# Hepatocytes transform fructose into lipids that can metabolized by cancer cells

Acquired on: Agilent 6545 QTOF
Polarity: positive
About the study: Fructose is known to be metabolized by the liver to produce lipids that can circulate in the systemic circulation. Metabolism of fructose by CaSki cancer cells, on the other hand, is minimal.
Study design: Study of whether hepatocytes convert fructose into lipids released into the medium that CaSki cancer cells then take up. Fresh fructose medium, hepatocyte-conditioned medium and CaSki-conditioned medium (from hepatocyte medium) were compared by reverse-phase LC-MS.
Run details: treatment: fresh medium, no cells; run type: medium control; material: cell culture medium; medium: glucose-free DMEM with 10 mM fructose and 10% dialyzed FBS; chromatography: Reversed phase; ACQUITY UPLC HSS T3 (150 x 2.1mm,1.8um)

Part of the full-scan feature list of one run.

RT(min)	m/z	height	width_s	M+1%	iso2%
18.79	754.5	5.3e2	6	-	-
18.82	743.4	3.4e2	5	-	-
18.83	709.5	6.0e2	7	-	-
18.84	607.4	4.6e2	5	-	-
18.84	944.7	3.3e2	5	-	-
18.84	520.5	3.2e2	3	-	-
18.84	821.4	2.6e2	5	-	-
18.85	484.4	2.9e2	3	-	-
18.87	770.4	5.3e2	6	-	-
18.88	704.5	3.0e2	5	-	-
18.95	700.4	3.1e2	3	-	-
18.95	164.9	2.5e2	6	-	-
18.97	716.4	3.9e2	24	-	-
18.98	936.6	2.9e2	5	-	-
19.00	748.5	3.2e2	15	-	-
19.05	559.5	3.0e2	4	-	-
19.06	892.5	4.3e2	63	-	-
19.06	284.3	3.5e2	10	-	-
19.11	440.4	3.1e2	6	-	-
19.11	665.5	2.7e2	2	-	-
19.12	484.4	4.3e2	33	-	-
19.12	714.6	4.8e2	4	-	-
19.16	704.5	3.9e2	36	-	-
19.17	216.9	4.3e2	19	-	-
19.19	573.4	3.4e2	4	-	-
19.20	766.6	4.3e2	2	-	-
19.22	766.6	4.4e2	2	-	-
19.27	936.6	3.3e2	3	-	-
19.27	714.6	5.9e2	5	-	-
19.27	766.6	4.3e2	2	-	-
19.27	722.5	3.3e2	5	-	-
19.27	164.9	3.2e2	4	-	-
19.28	674.6	2.9e2	4	-	-
19.31	564.4	4.2e2	5	-	-
19.31	766.6	3.5e2	5	-	-
19.32	559.5	2.5e2	5	-	-
19.32	741.6	3.5e2	3	-	-
19.38	388.4	5.1e2	4	-	-
19.42	216.9	4.1e2	12	-	-
19.45	716.4	4.3e2	29	-	-
19.47	569.4	3.7e2	5	-	-
19.47	766.6	3.5e2	5	-	-
19.49	548.5	3.7e2	3	-	-
19.49	284.3	3.4e2	6	-	-
19.51	567.6	3.8e2	5	-	-
19.51	766.6	3.2e2	3	-	-
19.52	589.6	4.3e2	6	-	-
19.57	177.0	2.8e2	4	-	-
19.59	660.5	4.8e2	157	-	-
19.60	440.4	2.7e2	4	-	-
19.61	284.3	3.4e2	9	-	-
19.62	304.3	3.7e2	6	-	-
19.63	216.9	3.6e2	10	-	-
19.64	704.5	3.5e2	5	-	-
19.65	164.9	3.4e2	9	-	-
19.67	177.0	4.2e2	3	-	-
19.75	748.5	3.4e2	28	-	-
19.75	722.5	3.0e2	17	-	-
19.77	760.5	4.5e2	42	-	-
19.77	159.0	3.7e2	3	-	-
19.83	617.5	3.1e2	5	-	-
19.86	892.5	3.5e2	6	-	-
19.87	620.6	4.5e2	4	-	-
19.89	686.2	5.1e2	4	-	-
19.90	820.5	2.4e2	2	-	-
19.92	672.4	3.3e2	3	-	-
19.94	216.9	4.6e2	23	-	-
19.95	501.4	2.8e2	2	-	-
19.98	164.1	5.2e2	5	-	-
19.99	484.4	4.9e2	27	-	-
19.99	150.1	4.8e2	5	-	-
19.99	590.5	3.0e2	4	-	-
20.00	664.5	4.1e2	18	-	-
20.00	766.6	3.5e2	5	-	-
20.00	618.6	5.4e2	6	-	-
20.00	604.6	3.4e2	2	-	-
20.02	440.4	2.8e2	3	-	-
20.05	892.5	4.2e2	23	-	-
20.06	159.0	3.0e2	7	-	-
20.07	563.4	4.4e2	6	-	-
20.08	369.4	3.6e2	5	-	-
20.09	864.5	3.1e2	3	-	-
20.13	484.4	3.7e2	19	-	-
20.17	716.4	3.9e2	25	-	-
20.24	413.3	2.6e2	6	-	-
20.25	304.3	3.1e2	8	-	-
20.26	748.5	3.5e2	7	-	-
20.27	440.4	3.0e2	7	-	-
20.28	283.3	5.4e2	2	-	-
20.39	216.9	4.1e2	30	-	-
20.39	685.4	2.4e2	3	-	-
20.44	936.6	3.0e2	12	-	-
20.47	744.5	2.6e2	3	-	-
20.48	159.0	3.2e2	3	-	-
20.50	440.4	3.1e2	6	-	-
20.55	672.4	3.5e2	7	-	-
20.57	687.5	3.3e2	2	-	-
20.58	748.5	3.2e2	4	-	-
20.58	440.4	3.0e2	7	-	-
20.58	704.5	4.7e2	80	-	-
20.58	666.6	3.7e2	3	-	-
20.64	615.6	3.5e2	4	-	-
20.64	635.5	3.5e2	4	-	-
20.66	614.6	3.8e2	4	-	-
20.66	748.5	3.2e2	2	-	-
20.67	804.5	5.0e2	124	-	-
20.68	802.6	4.1e2	4	-	-
20.69	752.6	3.7e2	12	-	-
20.69	792.6	3.2e2	5	-	-
20.75	159.0	3.3e2	5	-	-
20.76	748.5	3.3e2	8	-	-
20.77	792.6	5.3e2	4	-	-
20.78	785.2	3.2e2	3	-	-
20.80	304.3	3.5e2	14	-	-
20.89	484.4	4.3e2	32	-	-
20.90	727.6	3.3e2	3	-	-
20.94	864.5	2.6e2	6	-	-
20.96	703.6	5.9e2	10	-	-
20.96	748.5	3.7e2	8	-	-
20.97	698.6	3.2e2	5	-	-
20.99	576.5	5.7e2	5	-	-
20.99	597.5	4.7e2	4	-	-
21.00	624.6	5.2e2	10	-	-
21.00	284.3	2.7e2	6	-	-
21.02	304.3	3.9e2	3	-	-
21.07	936.6	3.2e2	5	-	-
21.08	752.6	2.9e2	5	-	-
21.09	808.6	5.3e2	16	-	-
21.09	743.5	3.0e2	6	-	-
21.11	216.9	4.4e2	8	-	-
21.11	820.5	3.1e2	5	-	-
21.12	722.5	5.1e2	23	67	-
21.12	748.5	3.0e2	6	-	-
21.12	663.5	2.9e2	25	-	-
21.13	716.4	4.0e2	13	-	-
21.14	744.5	4.0e2	16	-	-
21.16	892.5	4.4e2	32	-	-
21.20	304.3	3.2e2	5	-	-
21.22	728.6	4.9e2	10	-	-
21.25	744.6	6.1e2	7	54	-
21.26	766.5	4.3e2	8	-	-
21.29	820.6	5.0e2	7	-	-
21.30	338.3	5.5e2	34	-	-
21.30	220.9	3.1e2	6	-	-
21.31	766.7	6.1e2	5	50	-
21.31	369.3	5.2e2	8	-	-
21.31	769.7	4.1e2	4	-	-
21.31	719.5	3.4e2	5	-	-
21.32	672.4	3.1e2	4	-	-
21.34	820.6	5.7e2	4	69	-
21.34	701.5	5.2e2	7	-	-
21.34	765.6	4.7e2	36	-	-
21.35	698.6	4.1e2	6	-	-
21.37	369.4	3.9e2	2	-	-
21.37	936.6	3.1e2	9	-	-
21.39	820.6	4.6e2	6	-	-
21.39	849.5	2.6e2	8	-	-
21.40	216.9	4.8e2	13	-	-
21.41	848.5	5.0e2	408	-	-
21.43	642.6	2.7e2	4	-	-
21.45	748.5	4.1e2	48	-	-
21.47	980.6	3.1e2	4	-	-
21.50	892.5	4.0e2	60	-	-
21.54	766.5	2.7e2	4	-	-
21.55	716.4	4.1e2	11	-	-
21.65	216.9	5.4e2	58	-	-
21.65	936.6	3.9e2	13	-	-
21.69	752.6	2.8e2	3	-	-
21.70	908.5	3.1e2	3	-	-
21.79	284.3	2.8e2	9	-	-
21.86	304.3	3.9e2	15	-	-
21.88	716.4	4.8e2	14	-	-
21.88	440.4	3.2e2	10	-	-
21.99	383.3	4.2e2	9	-	-
22.01	716.4	4.2e2	18	-	-
22.02	661.6	3.1e2	4	-	-
22.03	792.6	3.1e2	3	-	-
22.04	678.5	2.8e2	4	-	-
22.07	671.6	2.8e2	6	-	-
22.10	369.4	4.9e2	18	-	-
22.11	440.4	2.9e2	5	-	-
22.17	722.5	2.6e2	4	-	-
22.18	738.7	4.2e2	7	-	-
22.18	908.6	3.5e2	8	-	-
22.19	936.6	3.4e2	14	-	-
22.20	660.5	2.8e2	3	-	-
22.23	288.9	4.0e2	29	-	-
22.23	788.5	2.5e2	3	-	-
22.24	688.6	5.2e2	9	-	-
22.29	284.3	3.2e2	7	-	-
22.31	758.6	5.8e2	5	-	-
22.31	773.6	4.4e2	4	-	-
22.36	774.7	2.9e2	4	-	-
22.36	744.5	2.5e2	4	-	-
22.38	304.3	3.8e2	6	-	-
22.38	836.6	2.8e2	4	-	-
22.40	936.6	3.9e2	8	-	-
22.40	864.5	2.5e2	5	-	-
22.41	792.6	2.5e2	3	-	-
22.48	663.5	2.9e2	3	-	-
22.48	738.7	2.9e2	5	-	-
22.50	765.7	5.5e2	6	-	-
22.50	757.6	3.5e2	5	-	-
22.52	663.6	5.5e2	3	-	-
22.52	369.4	5.3e2	13	-	-
22.52	295.2	4.8e2	4	-	-
22.58	284.3	3.5e2	18	-	-
22.59	792.6	2.7e2	4	-	-
22.63	216.9	4.1e2	14	-	-
22.66	724.7	3.6e2	3	-	-
22.69	501.4	3.0e2	5	-	-
22.69	672.4	2.5e2	4	-	-
22.72	792.6	3.8e2	11	-	-
22.72	304.3	2.9e2	4	-	-
22.75	936.6	3.2e2	24	-	-
22.78	908.6	2.6e2	6	-	-
22.79	297.2	5.0e2	6	-	-
22.79	279.2	3.9e2	4	-	-
22.80	369.4	4.8e2	7	-	-
22.87	1081.3	6.1e2	5	104	-
22.87	1056.3	5.1e2	3	-	-
22.87	1054.3	4.8e2	4	-	-
22.89	722.5	3.2e2	6	-	-
22.90	1055.3	4.1e2	4	-	-
22.91	440.4	2.7e2	2	-	-
22.91	217.0	2.9e2	5	-	-
22.92	812.6	4.3e2	4	63	-
22.92	678.5	2.8e2	4	-	-
22.94	792.6	3.3e2	4	-	-
22.95	672.4	3.0e2	3	-	-
22.96	908.6	2.6e2	4	-	-
22.97	864.5	2.6e2	5	-	-
22.97	820.5	2.6e2	2	-	-
22.98	440.4	4.7e2	19	-	-
23.00	478.4	2.9e2	6	-	-
23.01	367.3	5.4e2	4	-	-
23.03	663.5	2.9e2	6	-	-
23.04	227.0	3.7e2	5	-	-
23.05	284.3	4.4e2	17	-	-
23.06	515.4	3.8e2	7	-	-
23.10	722.5	2.6e2	4	-	-
23.10	225.2	3.5e2	10	-	-
23.14	515.4	4.3e2	11	-	-
23.15	672.4	2.7e2	3	-	-
23.15	936.6	3.6e2	7	-	-
23.15	1159.3	3.2e2	3	-	-
23.17	1155.3	6.3e2	4	-	-
23.18	1128.3	4.7e2	3	93	-
23.21	700.5	4.6e2	7	-	-
23.23	770.7	3.7e2	5	-	-
23.24	371.2	3.2e2	4	-	-
23.25	701.6	2.2e2	2	-	-
23.27	515.4	2.9e2	3	-	-
23.29	227.0	2.9e2	4	-	-
23.33	440.4	3.8e2	3	-	-
23.33	515.4	3.7e2	4	-	-
23.35	678.5	3.9e2	4	-	-
23.35	794.7	4.3e2	7	-	-
23.37	936.6	3.4e2	6	-	-
23.39	1203.3	4.4e2	4	77	-
23.39	1233.3	3.2e2	3	-	-
23.39	1202.3	2.8e2	3	-	-
23.40	820.7	4.6e2	9	79	-
23.41	1229.3	6.0e2	4	114	-
23.42	1232.3	4.5e2	5	-	-
23.44	478.4	3.3e2	6	-	-
23.45	440.4	3.1e2	5	-	-
23.48	678.5	2.9e2	6	-	-
23.49	216.9	2.9e2	5	-	-
23.50	478.4	2.8e2	2	-	-
23.52	211.2	3.2e2	5	-	-
23.53	526.4	3.1e2	3	-	-
23.54	808.7	3.6e2	8	-	-
23.54	528.6	3.4e2	2	-	-
23.54	908.5	3.1e2	4	-	-
23.54	482.4	2.9e2	4	-	-
23.56	980.6	2.8e2	7	-	-
23.57	515.4	4.9e2	14	-	-
23.57	672.4	3.3e2	15	-	-
23.58	716.4	5.0e2	82	-	-
23.59	1304.4	6.1e2	4	113	-
23.59	1303.4	4.7e2	4	-	-
23.59	864.5	2.4e2	3	-	-
23.59	1278.4	4.2e2	3	-	-
23.59	371.2	3.4e2	9	-	-
23.60	440.4	3.4e2	10	-	-
23.61	529.4	3.4e2	18	-	-
23.63	805.5	2.4e2	3	-	-
23.64	515.4	5.5e2	6	-	-
23.64	796.7	4.0e2	7	-	-
23.66	823.8	5.8e2	7	-	-
23.66	1157.0	5.6e2	4	-	-
23.66	1055.9	3.2e2	3	-	-
23.66	849.6	3.1e2	8	-	-
23.67	478.4	3.6e2	10	-	-
23.67	716.6	3.4e2	3	-	-
23.67	797.7	2.4e2	2	-	-
23.69	1158.0	4.8e2	4	-	-
23.69	722.5	2.4e2	3	-	-
23.69	892.8	5.1e2	7	50	-
23.69	853.7	4.4e2	6	59	-
23.69	827.7	4.3e2	7	66	-
23.70	918.8	4.8e2	6	-	-
23.70	211.2	3.1e2	5	-	-
23.73	919.9	4.4e2	4	-	-
23.73	875.8	3.8e2	6	-	-
23.73	836.6	2.6e2	12	-	-
23.75	874.8	6.0e2	6	-	-
23.75	1378.4	3.8e2	3	-	-
23.76	900.8	2.9e2	3	-	-
23.78	1379.4	4.3e2	4	83	-
23.78	440.4	3.9e2	10	-	-
23.78	1377.4	2.8e2	4	-	-
23.79	371.2	3.0e2	7	-	-
23.80	936.6	4.6e2	42	-	-
23.83	257.1	3.4e2	4	-	-
23.84	810.7	3.0e2	10	-	-
23.85	700.4	3.2e2	6	-	-
23.86	836.8	4.7e2	6	72	-
23.86	788.5	2.4e2	2	-	-
23.90	980.6	2.6e2	8	-	-
23.92	1452.4	3.7e2	2	113	-
23.92	478.4	3.2e2	9	-	-
23.93	700.4	3.3e2	8	-	-
23.93	864.5	2.4e2	5	-	-
23.96	688.6	4.4e2	4	-	-
23.96	678.5	3.0e2	15	-	-
23.97	502.4	4.0e2	3	-	-
23.97	482.4	3.7e2	8	-	-
23.97	825.8	3.2e2	4	-	-
23.98	894.8	4.2e2	4	-	-
24.00	824.8	5.8e2	6	-	-
24.01	902.8	5.3e2	4	72	-
24.01	881.8	3.6e2	5	-	-
24.01	478.4	3.4e2	10	-	-
24.01	934.9	3.2e2	3	-	-
24.03	722.5	2.8e2	8	-	-
24.03	672.4	3.2e2	9	-	-
24.03	257.2	2.8e2	5	-	-
24.05	720.6	3.9e2	4	-	-
24.07	792.6	3.7e2	33	-	-
24.08	719.6	5.4e2	5	-	-
24.09	502.4	3.8e2	9	-	-
24.11	529.4	5.0e2	8	-	-
24.14	849.5	2.8e2	5	-	-
24.17	744.5	2.9e2	2	-	-
24.19	526.4	2.7e2	7	-	-
24.20	664.6	2.7e2	3	-	-
24.25	908.6	2.6e2	5	-	-
24.26	864.6	3.7e2	9	-	-
24.27	529.4	4.6e2	10	-	-
24.27	922.9	3.1e2	3	-	-
24.27	948.9	4.8e2	3	-	-
24.27	878.8	4.6e2	3	-	-
24.27	852.8	3.8e2	3	-	-
24.28	904.8	3.1e2	3	-	-
24.30	716.6	3.5e2	3	-	-
24.36	700.4	3.4e2	4	-	-
24.38	473.4	3.4e2	5	-	-
24.42	239.2	4.1e2	15	-	-
24.47	1269.1	3.5e2	3	-	-
24.48	1294.1	5.0e2	3	102	-
24.48	792.6	4.2e2	20	-	-
24.51	161.1	3.7e2	2	-	-
24.51	700.4	3.0e2	3	-	-
24.52	697.6	3.4e2	3	-	-
24.52	980.6	2.8e2	6	-	-
24.55	488.4	3.9e2	5	-	-
24.55	805.5	3.1e2	4	-	-
24.55	832.5	2.7e2	4	-	-
24.56	482.4	3.7e2	13	-	-
24.56	526.4	3.3e2	16	-	-
24.57	473.4	3.2e2	6	-	-
24.57	663.5	3.2e2	5	-	-
24.57	678.5	2.7e2	2	-	-
24.58	529.4	6.2e2	23	-	-
24.59	656.4	3.4e2	5	-	-
24.61	700.4	3.0e2	14	-	-
24.62	820.5	2.9e2	9	-	-
24.63	980.6	2.8e2	3	-	-
24.64	744.5	3.2e2	4	-	-
24.64	678.5	3.0e2	3	-	-
24.66	952.6	2.8e2	3	-	-
24.66	836.6	2.5e2	4	-	-
24.68	788.5	3.1e2	5	-	-
24.72	529.4	5.3e2	7	-	-
24.72	239.2	4.8e2	18	-	-
24.76	836.6	3.1e2	8	-	-
24.76	482.4	2.9e2	5	-	-
24.78	908.6	2.9e2	5	-	-
24.79	673.6	5.9e2	5	-	-
24.79	656.4	3.0e2	7	-	-
24.80	694.7	3.2e2	2	-	-
24.80	663.5	3.1e2	6	-	-
24.80	257.3	2.8e2	5	-	-
24.81	674.6	3.8e2	2	-	-
24.81	672.4	3.7e2	71	-	-
24.81	695.6	2.9e2	3	-	-
24.85	1272.2	4.2e2	3	112	-
24.89	820.5	3.5e2	12	-	-
